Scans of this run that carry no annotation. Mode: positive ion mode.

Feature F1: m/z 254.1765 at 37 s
> 30 %: 195.1163
10–30 %: 167.1219 168.1227 196.1199
≤ 10 %: 97.0733 98.0596 99.0708 103.0595 111.0777 112.0809 120.0938 125.0722 126.0684 138.0631 149.0659 151.1038 194.1341 197.1339 212.1392 220.1603 228.1664 237.1296

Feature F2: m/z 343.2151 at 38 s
> 30 %: 147.0806 244.1311
10–30 %: 72.0840 130.0510 184.1117 227.1040
≤ 10 %: 110.0858 126.0326 148.0792 165.1095 169.1304 201.1363 214.0652 224.0358 226.1587 228.0991 228.1761 230.0381 245.1300 310.1378 326.0630

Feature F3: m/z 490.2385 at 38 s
> 30 %: 203.1024 217.0894
10–30 %: 213.0872 270.1046 275.1422
≤ 10 %: 70.0638 102.0462 116.1042 120.0868 129.0630 166.0856 169.1041 171.0779 182.0505 187.0869 189.0809 202.1319 204.1034 218.0798 229.1409 274.1281 288.1161

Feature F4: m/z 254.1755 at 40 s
> 30 %: 195.1132
10–30 %: 125.0732 167.1160 194.1313
≤ 10 %: 70.0691 83.0628 97.0796 98.0600 103.0530 122.0997 138.1305 154.0753 166.0527 166.1349 179.1554 180.1292 193.0919 196.0971 211.1378 216.9284 220.1096 234.0577

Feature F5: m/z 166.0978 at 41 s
> 30 %: 103.0565 120.0844
10–30 %: 77.0401 91.0559 93.0731 95.0512 105.0478 121.0864
≤ 10 %: 79.0579 102.0528 104.0581 118.0670 119.0751

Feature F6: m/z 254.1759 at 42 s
> 30 %: 195.1150
10–30 %: 167.1182 196.1197
≤ 10 %: 84.0826 120.0870 123.1020 125.0758 126.0757 154.0755 162.1259 166.1383 168.1244 170.0354 190.0750 193.0745 194.1341 204.0488 237.1486

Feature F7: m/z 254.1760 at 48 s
> 30 %: 195.1151
10–30 %: 125.0714 167.1204 196.1200
≤ 10 %: 70.0692 71.0597 82.0669 97.0421 98.0646 120.0870 122.0999 126.0758 150.0993 154.0802 165.0689 168.1210 193.0993 194.1346 197.0447

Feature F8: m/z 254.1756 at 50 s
> 30 %: 195.1158
10–30 %: 125.0724 167.1211 196.1201
≤ 10 %: 70.0658 98.0615 99.0680 126.0779 153.0692 154.0774 166.1069 185.0993 193.1011 194.1267 197.1342

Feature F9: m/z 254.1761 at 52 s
> 30 %: 195.1149
10–30 %: 125.0721 167.1199 196.1186
≤ 10 %: 70.0691 80.0554 98.0616 99.0671 113.1089 153.0721 154.0745 166.1431 194.1315 197.1224 237.1389

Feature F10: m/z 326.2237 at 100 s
> 30 %: 213.1269
10–30 %: 230.0578
≤ 10 %: 70.0639 116.0701 120.0451 172.0528 180.0526 183.1533 195.1615 199.1080 203.0304 204.8965 209.1332 211.1382 214.1383 231.0837 244.1354 304.0844

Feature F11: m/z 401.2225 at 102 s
> 30 %: 155.0825 302.1356
10–30 %: 70.0661 148.0638 169.1323 205.0834 315.0512
≤ 10 %: 127.0867 164.8640 179.0872 184.1031 186.0889 187.0763 188.0678 197.1306 229.1496 251.1102 284.1164 289.1666 303.1286 332.1568 399.2237

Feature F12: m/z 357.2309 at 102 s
> 30 %: 227.1093 244.1314
10–30 %: 110.0658 129.0993 147.0788 226.1109
≤ 10 %: 70.0669 71.0757 84.0767 115.0901 130.0654 148.0715 168.0877 183.1483 189.0832 203.1028 222.0913 245.1166 257.0741 275.0789 303.1066 341.1804

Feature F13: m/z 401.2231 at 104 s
> 30 %: 155.0841 302.1387
10–30 %: 70.0651 127.0952 169.1354 188.0709 197.1312 205.0870 303.1309
≤ 10 %: 129.0560 146.0666 183.1206 187.1354 194.0943 198.1287 204.0942 206.0932 245.1068 284.1108 298.1669 304.1508 394.1818

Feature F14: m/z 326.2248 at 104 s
> 30 %: 213.1266
10–30 %: 116.0738 183.1548 214.1267
≤ 10 %: 70.0678 87.1015 98.0619 99.0617 103.0791 117.0748 130.0353 152.0781 157.0613 166.0612 202.0506 209.0553 211.1473 212.1010 221.0978 229.0437 245.1168 274.1391

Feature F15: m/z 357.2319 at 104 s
> 30 %: 244.1318
10–30 %: 147.0783 227.1066
≤ 10 %: 70.0688 86.0949 98.0619 119.0624 130.0518 141.1055 146.0620 157.1252 167.1636 183.1461 197.0446 199.1031 211.1473 229.1438 240.1329 245.1330 261.1268 331.1008 354.1750

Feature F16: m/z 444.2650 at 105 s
> 30 %: 140.0722 185.0959 215.1422 230.1176
10–30 %: 86.0958 112.0767 147.0848 173.1274 180.1038 184.1104 202.1169 213.0939 216.1532 231.1171 244.1273 313.1650 345.1765
≤ 10 %: 168.0733 195.0723 208.0652 226.1178 281.0630

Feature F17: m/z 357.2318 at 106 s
> 30 %: 147.0789 244.1316
10–30 %: 130.0525 245.1320
≤ 10 %: 70.0684 84.0450 84.0826 86.0982 98.0612 148.0570 169.0976 183.1474 185.1615 188.0730 209.1024 211.1437 227.1048 228.1112

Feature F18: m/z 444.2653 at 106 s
> 30 %: 215.1409 230.1154
10–30 %: 70.0670 140.0741 184.1106 185.0963 202.1221 212.1081 216.1384 244.1288
≤ 10 %: 86.0992 136.0784 157.0966 167.0813 168.0880 185.1688 189.0834 195.0859 205.0972 213.0917 226.1272 231.1245

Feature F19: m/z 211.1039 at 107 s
> 30 %: 168.0714 183.0939 196.0642
10–30 %: 110.0735 197.0690
≤ 10 %: 81.0424 111.0712 116.0495 120.0591 141.0601 142.0535 149.0195 156.0884 166.0613 169.0797 181.1061 182.0853 192.0751

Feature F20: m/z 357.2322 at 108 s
> 30 %: 147.0786 244.1313
10–30 %: 70.0670 130.0508 227.1071 245.1351
≤ 10 %: 71.0704 72.0829 86.0971 183.1481 188.0739 198.1221 211.1464 226.1183 228.1121 229.1536

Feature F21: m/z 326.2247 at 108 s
> 30 %: 213.1258
10–30 %: 116.0729 214.1288
≤ 10 %: 70.0679 86.1004 98.0577 110.0726 127.0366 132.0784 180.0573 183.1545 184.1466 188.0768 190.0311 195.1133 195.8209 211.1449 212.1648 217.0789 226.1495 227.1186 303.0848

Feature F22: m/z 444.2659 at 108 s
> 30 %: 215.1417 230.1144
10–30 %: 140.0756 184.1106 185.0939 188.0728 202.1208 213.0907 244.1329
≤ 10 %: 70.0666 86.0970 157.0975 186.0978 186.1628 194.0944 198.1288 212.1070 216.1445 217.0920 226.1111 231.1230 245.1353

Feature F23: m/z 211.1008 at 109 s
> 30 %: 168.0710 183.0920 196.0697
10–30 %: 169.0730 197.0735
≤ 10 %: 70.0746 81.0481 82.0669 86.0992 117.0610 138.1307 140.0626 141.0601 142.0687 144.0661 162.1016 165.0771 167.0626 168.1540 182.0881 184.1023 193.0391

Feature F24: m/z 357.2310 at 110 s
> 30 %: 147.0771 244.1318
10–30 %: 86.0984 116.0718 227.1005 245.1265
≤ 10 %: 84.0446 101.0700 110.0725 115.0560 130.0498 148.0173 148.0871 162.0609 166.1022 183.1532 188.0797 197.1251 208.1057 219.0743 300.1071 324.3967

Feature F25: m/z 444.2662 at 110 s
> 30 %: 230.1154
10–30 %: 133.0614 188.0726 213.0892 244.1316
≤ 10 %: 70.0692 86.0943 146.0640 147.0829 159.0887 173.1303 184.1070 185.0962 185.1666 186.1710 197.1277 214.0901 215.1369 227.1093 229.1604 231.1203 245.1307

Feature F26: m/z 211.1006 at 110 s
> 30 %: 168.0700 196.0655
10–30 %: 169.0721 183.0969 197.0722
≤ 10 %: 116.0700 117.0678 118.0561 123.0485 126.1258 133.0764 138.1232 140.0475 144.0737 154.0643 166.0940 181.0739 182.0862 184.0975 192.0661 193.0775

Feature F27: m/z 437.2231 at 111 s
> 30 %: 136.0796 203.1046
10–30 %: 137.0765 146.0620 188.0835 204.1050 207.1146
≤ 10 %: 70.0688 110.0725 119.0554 141.0979 151.0414 181.0998 199.0718 205.0971 208.1217 223.1021 230.1157 242.1124 272.1481 327.1614 346.1482

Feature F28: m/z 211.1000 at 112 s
> 30 %: 168.0711 183.0919 196.0646
10–30 %: 169.0748
≤ 10 %: 167.0565 184.0959 193.0778 197.0678

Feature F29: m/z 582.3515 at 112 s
> 30 %: 129.1038 215.1401 240.1336
10–30 %: 84.0826 216.1423 343.2333 351.1651 368.1891 465.2498
≤ 10 %: 130.1080 169.1390 195.0869 212.1080 226.1499 241.1375 257.1289 325.2201 333.1562 352.1756 369.1889 466.2461 536.3237

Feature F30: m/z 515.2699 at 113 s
> 30 %: 186.1258 205.0849 302.1375
10–30 %: 70.0658 127.0894 141.1037 155.0820 230.1110 244.1297 303.1408
≤ 10 %: 84.0476 116.0731 173.1081 187.0687 198.1288 206.1208 215.1327 231.1297 245.1142 247.1067 282.1005 284.1195

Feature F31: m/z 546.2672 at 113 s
> 30 %: 185.0948 215.1410 230.1152 316.1939 332.1429
10–30 %: 140.0777 157.0992 159.1081 167.0813 181.0941 187.1106 199.1013 203.1023 213.0968 229.1484 231.0984 235.0968 245.0769 253.1110 298.1779 314.1361 331.1633

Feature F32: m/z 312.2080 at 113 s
> 30 %: 213.1235
10–30 %: 70.0639 116.0733 169.1379 197.1298 214.1283
≤ 10 %: 72.0787 86.0992 98.0619 103.0597 115.0834 136.0338 152.0693 167.1225 169.0230 170.1352 226.0440 237.1299 239.0379 250.1216 255.0854 297.0893

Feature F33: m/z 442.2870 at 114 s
> 30 %: 230.1167
10–30 %: 213.0922 244.1311
≤ 10 %: 70.0674 86.0986 133.0634 147.0779 173.1307 185.1673 212.1075 214.0906 227.1051 231.1168

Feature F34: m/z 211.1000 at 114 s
> 30 %: 168.0716 183.0937 196.0663
10–30 %: 169.0738 197.0710
≤ 10 %: 167.0629 181.0762 182.0835 184.0962 193.0802

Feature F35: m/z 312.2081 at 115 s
> 30 %: 213.1263
10–30 %: 70.0656 169.1357 214.1284
≤ 10 %: 71.0652 74.0236 110.0688 116.0702 132.0641 137.1067 149.0275 173.1249 176.0726 178.0742 181.1408 185.1864 197.1370 201.1371 226.1500 240.1336 245.1673 305.1752

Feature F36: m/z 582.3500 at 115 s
> 30 %: 129.1037 215.1405 240.1307 351.1729
10–30 %: 84.0816 167.0863 216.1427 223.0741 225.1255 241.1378 244.1338 343.2322 344.1886 368.1927 369.2063 392.1102 465.2399 469.2000 484.2594
≤ 10 %: 70.0694 238.1229 536.3288

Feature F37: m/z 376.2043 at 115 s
> 30 %: 125.0725 153.1050 229.1563 239.1406 294.1850 312.1929 313.1898
10–30 %: 86.0994 102.0594 126.0760 135.0945 163.0892 181.0987 183.1537 199.1140 213.1252 233.1234 240.1462 241.1564 243.1356 245.1050 267.1348

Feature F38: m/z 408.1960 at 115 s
> 30 %: 136.0764 245.1174
10–30 %: 70.0679 147.0423 213.1245 246.1188
≤ 10 %: 86.0994 110.0762 116.0704 119.0557 148.0643 197.1257 202.0421 203.1125 209.0968 215.1305 264.1334 281.1335 313.1996 332.0883 359.2077 398.1410

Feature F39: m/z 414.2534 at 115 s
> 30 %: 147.0802 213.1270 244.1321
10–30 %: 70.0640 116.0729 143.1212 214.1330
≤ 10 %: 86.0935 95.0622 120.0803 148.0798 156.0849 164.0717 170.0441 196.0801 199.1473 203.1035 227.1048 255.1064 265.1287 276.1380 361.1916

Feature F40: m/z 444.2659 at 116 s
> 30 %: 147.0788 230.1157 244.1321
10–30 %: 70.0675 86.0982 173.1317 213.0904 227.1042
≤ 10 %: 115.0904 116.0723 130.0525 133.0620 169.1357 174.1333 185.1704 197.1275 212.1071 226.1210 231.1114 245.1342 246.1284 328.1562

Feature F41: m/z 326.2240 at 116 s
> 30 %: 213.1271
10–30 %: 183.1537 214.1281
≤ 10 %: 70.0669 84.0827 86.0972 110.0995 116.0746 120.0452 146.0237 167.1557 172.0496 185.1602 190.0430 197.1257 208.1116 211.1462 215.1398 230.1741 272.1907 281.0421 322.1812

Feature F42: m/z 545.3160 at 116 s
> 30 %: 215.1415 230.1154
10–30 %: 119.0866 316.1848 331.1647
≤ 10 %: 153.1034 171.1149 181.0958 184.1123 186.0863 195.0866 199.1054 202.1206 213.0860 216.1425 231.1174 235.0877 244.1270 252.1004 287.1338 298.1766 314.1379

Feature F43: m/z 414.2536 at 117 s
> 30 %: 147.0787 244.1311
10–30 %: 143.1223 213.1260 227.1052
≤ 10 %: 70.0674 84.0418 86.0961 102.0980 116.0723 130.0492 139.0902 150.0719 159.0810 171.1456 181.0892 194.0858 198.0806 229.1604 245.1297 254.0993 271.1821

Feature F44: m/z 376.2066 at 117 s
> 30 %: 153.1045 181.1004 229.1554 239.1375 294.1824 312.1924
10–30 %: 155.0823 182.0683 211.0704 217.1053 221.1045 230.1619 246.1014 248.1770 263.1086 266.1845 313.1897
≤ 10 %: 91.0536 135.0949 183.1535 243.1155 295.1693

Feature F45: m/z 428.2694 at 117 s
> 30 %: 244.1325
10–30 %: 130.0523 147.0797 217.1236 227.1047 314.1769
≤ 10 %: 86.0974 87.1017 115.0904 148.0814 157.1358 183.1609 184.1209 185.0562 195.1113 197.1255 199.1283 211.1454 213.1487 229.1625 245.1325 246.1323

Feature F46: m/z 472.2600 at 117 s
> 30 %: 181.1013 183.1169 208.1108 209.0982 229.1176 454.2311
10–30 %: 70.0667 83.0621 84.0477 180.1157 199.1158 211.1035 227.1072 228.1094 231.1109 244.1331 261.1347 337.1444 338.1332 355.1620
≤ 10 %: 210.0982 226.1248

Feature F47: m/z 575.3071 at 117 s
> 30 %: 217.1320 245.1305 331.1641 428.2153
10–30 %: 131.1134 188.1003 195.1154 198.1211 202.1325 216.1052 218.1417 226.1177 230.1475 234.1092 240.0995 244.1376 246.1261 314.1398 341.1941 429.2195
≤ 10 %: 115.0911 169.1393

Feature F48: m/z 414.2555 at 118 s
> 30 %: 147.0800 244.1304
10–30 %: 213.1244
≤ 10 %: 70.0670 86.0989 130.0536 143.1199 197.1284 214.1269 227.1042 245.1349

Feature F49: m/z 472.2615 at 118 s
> 30 %: 180.1135 181.0992 208.1085 209.0969 229.1233 454.2268
10–30 %: 86.0992 102.0647 129.0705 183.1173 199.1069 244.1300 338.1420 344.1807 355.1595 356.1691 436.2091
≤ 10 %: 155.1263 197.1287 230.1201 256.1280 469.2264

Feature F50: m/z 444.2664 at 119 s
> 30 %: 147.0801 213.0934 230.1185 231.0999 244.1332
10–30 %: 70.0695 86.0992 173.1299 183.1547 185.0905 185.1716 198.1318 201.1276 227.1062 232.0969 245.1133 246.1357 330.1737
≤ 10 %: 102.0554 216.1170 233.1182 427.6914

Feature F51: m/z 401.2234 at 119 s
> 30 %: 159.0799 187.0744
10–30 %: 84.0781 98.0682 116.0725 117.0748 129.0994 142.0459 155.0759 171.1843 197.1306 199.1138 215.1328 222.1036 229.1527 237.1299 240.1330 254.1598 303.1291
≤ 10 %: 156.0724 181.0974 201.1169

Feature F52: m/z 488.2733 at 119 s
> 30 %: 217.1389 229.1569 244.1303 245.1359 341.1852 342.1852
10–30 %: 84.0417 98.0619 120.0814 147.0815 171.0759 182.0504 198.1287 227.1021 373.1783
≤ 10 %: 130.1080 132.0830 196.1153 226.1232 259.1120 268.1388 315.0628

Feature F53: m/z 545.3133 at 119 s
> 30 %: 230.1161 244.1333
10–30 %: 175.1158 179.0618 215.1440 216.1478 298.1477 300.1711 307.1261 313.1537 314.1245 331.1666 344.1825 369.8915 372.1874
≤ 10 %: 143.1174 186.0891 212.1141 216.0659 306.9474 310.1606 348.1909

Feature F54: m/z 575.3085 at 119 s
> 30 %: 217.1331 226.1235 245.1302 331.1641 428.2137
10–30 %: 70.0630 120.0869 126.0614 187.1122 198.1252 216.0939 227.1089 234.1194 244.1386 316.1642 318.1590 429.2173
≤ 10 %: 199.1119 233.1364 246.1392 259.1120 332.1571

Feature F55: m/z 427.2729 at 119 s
> 30 %: 217.1227 244.1309 314.1735
10–30 %: 70.0659 84.0826 86.0977 181.0987 183.1478 211.1454 218.1278 315.1654
≤ 10 %: 96.0838 99.0617 126.0543 147.0837 167.1171 173.1329 197.1341 199.1107 203.0484 229.1553 336.2120

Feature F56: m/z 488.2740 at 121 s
> 30 %: 147.0811 182.0468 217.1348 229.1558 244.1322 245.1311 341.1820
10–30 %: 70.0667 84.0483 120.0861 129.0657 148.0898 171.0780 203.1121 230.1591 240.1062 243.1351 246.0405 261.1220 263.0737 312.1958 342.1772

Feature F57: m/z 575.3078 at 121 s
> 30 %: 120.0816 217.1333 226.1196 244.1256 245.1305 331.1672 428.2175
10–30 %: 195.1223 198.1251 201.1293 203.1030 213.0884 218.1431 227.1084 263.0565 313.1555 429.2151
≤ 10 %: 186.0603 187.1122 233.1332 323.1774 358.1873

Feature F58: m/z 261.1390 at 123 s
> 30 %: 107.0508 136.0764 154.0769
10–30 %: 70.0694 91.0537 98.0613 113.0710 120.0829 137.0812 155.0841 164.0717
≤ 10 %: 105.0428 108.0557 144.9705 147.0500 156.0807 176.0387 183.0760 188.1064 194.1125 215.1211 233.1393

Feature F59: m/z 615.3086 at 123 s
> 30 %: 247.1136
10–30 %: 129.1050 240.1363 248.1160 351.1681 369.1768
≤ 10 %: 139.0915 150.0610 181.0990 195.1160 201.1033 209.0939 222.1256 241.1356 249.1152 258.1118 323.1687 341.1874 352.1611 358.1449 370.1800 466.2287

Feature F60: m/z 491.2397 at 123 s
> 30 %: 182.0471 217.1372 229.1561 244.1324 245.1267 341.1853
10–30 %: 70.0678 120.0858 171.0784 181.0972 183.0468 199.1005 218.1351 230.1607 246.0463 263.0725 339.1643 342.1873
≤ 10 %: 136.0861 215.1423 227.1065 310.1726

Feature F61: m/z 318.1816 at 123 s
> 30 %: 227.1236 300.1693 301.1697
10–30 %: 84.0828 91.0547 103.0987 108.0825 115.0478 130.0706 135.0959 148.0642 153.1049 173.1271 186.1021 216.1310 217.1328 219.1229 244.1670 245.1357 255.1188 272.1698 283.1587

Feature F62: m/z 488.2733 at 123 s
> 30 %: 229.1605 244.1314 245.1326 341.1829
10–30 %: 120.0848 130.0549 147.0782 181.1003 183.1537 197.1256 215.1369 217.1368 227.1068 243.1297 258.1097 261.1340 342.1877
≤ 10 %: 182.0549 202.1326 259.1331 324.1521 435.7709

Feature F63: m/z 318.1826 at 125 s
> 30 %: 300.1718
10–30 %: 147.1196 153.1038 173.1306 181.0989 217.1337 227.1255 228.1192 244.1678 255.1178
≤ 10 %: 120.0831 125.0682 129.1050 130.0835 180.0786 199.1268 203.1307 215.1212 216.1279 231.1520 245.1686 254.1385

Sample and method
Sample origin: Pseudomonas aeruginosa
Instrument: microTOF LC
Extract: ethyl acetate/methanol
Strain: PA14
Genotype: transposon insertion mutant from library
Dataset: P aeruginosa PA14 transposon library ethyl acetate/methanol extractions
